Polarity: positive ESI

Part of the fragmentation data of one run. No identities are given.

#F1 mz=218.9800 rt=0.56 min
84.9597 2 | 116.9881 1 | 128.0192 1 | 134.9987 3 | 153.0092 1
162.9935 3 | 172.9425 1 | 172.9775 2 | 181.9654 1 | 182.9611 1
190.9535 1 | 190.9883 18 | 200.9726 16 | 218.9834 100

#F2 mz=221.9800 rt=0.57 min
82.0136 3 | 83.0143 10 | 84.9596 4 | 100.0243 13 | 101.0250 39
110.0086 3 | 118.0348 4 | 119.0358 10 | 128.0191 19 | 129.0201 9
130.0165 15 | 146.0296 4 | 148.0270 3 | 175.9761 2 | 177.9786 8
179.9809 16 | 180.9818 90 | 186.9839 37 | 189.9843 3 | 193.9870 13
195.9890 4 | 197.9915 17 | 198.9922 100 | 203.9719 15 | 203.9980 11
209.9749 4 | 219.9841 3 | 221.9825 88

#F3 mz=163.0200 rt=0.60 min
80.9479 8 | 84.9596 6 | 103.9742 10 | 119.9879 2 | 121.9848 100
139.9951 79 | 145.0009 9 | 149.0083 10

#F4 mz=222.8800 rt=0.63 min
96.9217 4 | 164.9203 100 | 205.0965 2 | 205.1331 11

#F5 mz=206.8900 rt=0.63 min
80.9479 100 | 90.9765 5 | 163.0862 2 | 189.1007 4 | 189.1376 3

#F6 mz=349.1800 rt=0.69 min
80.9479 50 | 82.9449 3 | 164.9202 33 | 166.9158 1 | 222.8788 9
232.8288 1 | 250.8399 1 | 280.8372 1 | 290.7865 3 | 331.1637 2
349.1819 100

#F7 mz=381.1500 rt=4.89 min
109.0647 32 | 119.0853 27 | 157.1008 26 | 161.0956 26 | 173.0957 28
187.1116 32 | 189.0909 26 | 215.1068 28 | 229.1216 33 | 243.1378 28
257.1160 34 | 271.1325 44 | 275.1275 26 | 289.1426 27 | 299.1272 50
299.1629 33 | 317.1380 69 | 317.1744 29 | 327.1212 33 | 327.1588 29
335.1487 33 | 345.1328 72 | 345.1703 47 | 346.1329 27 | 363.1438 83
363.1816 37 | 364.1396 32 | 381.1523 100

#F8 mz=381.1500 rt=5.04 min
95.0491 32 | 107.0853 38 | 109.0645 38 | 119.0854 37 | 145.1010 33
157.1009 37 | 161.0959 38 | 171.1164 41 | 211.1118 35 | 229.1207 34
243.1379 32 | 257.1535 36 | 271.1322 55 | 299.1271 71 | 299.1636 47
317.1377 80 | 317.1737 33 | 327.1219 34 | 327.1585 41 | 335.1502 43
345.1324 69 | 345.1700 76 | 346.1705 34 | 363.1437 85 | 363.1813 57
364.1385 39 | 364.1839 37 | 381.1522 100

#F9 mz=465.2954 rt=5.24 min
81.0698 7 | 83.0492 6 | 93.0696 9 | 95.0490 6 | 95.0854 9
96.0806 6 | 105.0697 6 | 107.0854 9 | 109.0646 9 | 114.0913 7
119.0852 8 | 123.0802 8 | 133.1011 9 | 135.0801 7 | 157.1010 7
159.1164 7 | 161.0960 6 | 163.0756 7 | 173.0963 7 | 178.1221 9
234.1487 6 | 235.1510 9 | 359.1885 10 | 383.1852 6 | 447.1640 7
447.2077 7 | 447.2843 13 | 465.2993 100

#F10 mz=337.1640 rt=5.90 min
81.0699 29 | 93.0697 30 | 107.0854 39 | 109.0647 38 | 119.0853 33
133.1009 30 | 145.1010 31 | 147.1163 27 | 157.1010 29 | 159.1167 28
161.0957 31 | 171.1162 34 | 173.0957 30 | 185.1321 31 | 203.1063 27
217.1222 30 | 227.1424 32 | 231.1379 36 | 245.1530 30 | 255.1376 43
259.1319 34 | 273.1478 65 | 277.1430 27 | 291.1580 48 | 301.1426 56
319.1519 50 | 319.1761 61 | 337.1614 100

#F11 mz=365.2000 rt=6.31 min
93.0699 38 | 100.0755 54 | 105.0695 46 | 107.0854 48 | 109.0646 41
119.0852 49 | 133.1008 47 | 135.0801 69 | 145.1012 53 | 151.0756 39
157.1013 46 | 159.1164 44 | 171.1165 53 | 185.1324 43 | 187.1116 40
222.2216 38 | 255.1371 43 | 257.1535 39 | 273.1477 40 | 283.1686 66
301.1424 56 | 301.1789 81 | 311.1627 39 | 319.1844 36 | 329.1357 44
329.1740 81 | 347.1477 67 | 347.1853 100

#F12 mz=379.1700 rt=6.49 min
81.0698 12 | 93.0697 15 | 95.0488 13 | 95.0853 13 | 105.0696 11
107.0854 20 | 109.0646 15 | 109.1009 12 | 133.1009 13 | 145.1011 15
151.0753 11 | 159.0804 12 | 159.1167 13 | 187.1115 14 | 241.1582 12
255.1382 13 | 269.1527 14 | 273.1482 12 | 287.1635 15 | 297.1479 19
301.1428 15 | 315.1585 25 | 343.1535 32 | 343.1904 14 | 361.1629 36
361.2017 19 | 362.1662 13 | 379.1692 100

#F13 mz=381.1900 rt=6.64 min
81.0700 30 | 93.0696 34 | 95.0491 31 | 95.0854 42 | 107.0854 46
109.0648 37 | 109.1011 32 | 119.0852 39 | 121.1008 34 | 123.0801 38
133.1011 32 | 135.0803 33 | 147.0804 32 | 165.0909 31 | 171.1162 46
217.1222 32 | 257.1533 42 | 271.1689 44 | 281.1530 33 | 299.1632 56
303.1572 51 | 317.1741 61 | 327.1591 30 | 345.1692 72 | 346.1720 66
363.1800 89 | 364.1816 62 | 381.1846 100

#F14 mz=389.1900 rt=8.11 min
81.0700 8 | 91.0541 7 | 93.0698 11 | 95.0490 7 | 95.0855 9
105.0697 6 | 107.0852 8 | 109.0647 8 | 109.1009 6 | 119.0856 7
121.0646 7 | 121.1011 8 | 123.0803 8 | 131.0851 7 | 133.1012 7
135.0800 7 | 145.1009 8 | 151.0753 6 | 157.1009 7 | 171.1165 6
173.0961 6 | 200.0702 17 | 203.1058 6 | 353.1726 6 | 353.2111 7
371.1832 15 | 371.2182 12 | 389.1924 100

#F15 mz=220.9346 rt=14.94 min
90.9765 100 | 119.0854 3 | 137.0595 6 | 161.0961 12 | 165.0542 7
175.1118 6 | 179.1055 7 | 203.1053 6
